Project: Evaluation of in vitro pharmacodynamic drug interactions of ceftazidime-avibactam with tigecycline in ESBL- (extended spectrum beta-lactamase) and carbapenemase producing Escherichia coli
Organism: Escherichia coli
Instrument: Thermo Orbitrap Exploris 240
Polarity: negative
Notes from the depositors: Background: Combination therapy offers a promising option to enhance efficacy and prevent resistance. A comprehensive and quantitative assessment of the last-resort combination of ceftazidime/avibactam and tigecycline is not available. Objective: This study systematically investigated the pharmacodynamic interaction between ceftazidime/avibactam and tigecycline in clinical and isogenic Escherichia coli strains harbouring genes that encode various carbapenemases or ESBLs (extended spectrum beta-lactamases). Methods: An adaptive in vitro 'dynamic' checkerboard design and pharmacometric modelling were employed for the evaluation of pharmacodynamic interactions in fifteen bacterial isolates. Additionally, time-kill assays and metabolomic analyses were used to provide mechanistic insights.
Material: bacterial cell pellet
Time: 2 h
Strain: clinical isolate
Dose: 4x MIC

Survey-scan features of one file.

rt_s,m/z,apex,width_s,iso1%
531,537.0167,5.6e6,13,19
532,633.0350,5.0e7,11,17
532,715.0378,2.8e7,11,20
532,142.0203,1.6e7,16,2
532,797.0409,1.1e7,10,-
533,551.0323,9.1e7,11,15
533,223.0201,6.1e7,14,6
533,879.0436,4.8e6,11,24
533,61.2264,3.7e6,10,-
533,838.0422,3.1e6,9,28
533,387.0267,2.0e8,13,10
533,305.0232,1.8e8,13,8
533,469.0295,1.3e8,12,13
533,701.0221,2.4e6,12,24
534,141.0170,3.6e8,6,-
534,143.0212,2.9e6,17,-
534,798.0440,2.8e6,9,-
537,141.0136,3.0e6,14,-
540,174.0507,2.4e6,7,-
543,141.0170,2.3e8,8,-
545,61.0181,2.4e6,4,-
546,60.0172,3.6e6,25,2
549,204.0675,6.2e6,10,2
549,60.0173,3.3e6,3,-
549,122.0645,4.0e6,9,-
553,141.0170,9.8e7,9,-
554,60.0172,3.4e6,5,-
556,265.0750,2.4e6,18,9
559,221.0308,2.6e6,14,6
563,60.0172,3.0e6,5,-
566,60.0174,2.8e6,3,-
567,60.0172,2.9e6,8,-
568,61.9884,3.4e6,10,-
571,146.9660,2.7e6,6,-
572,141.0170,3.2e7,8,-
574,61.9884,3.7e6,9,-
575,60.0173,2.7e6,3,2
577,60.0173,2.6e6,5,2
578,146.9660,3.9e6,7,-
579,61.9884,3.8e6,3,-
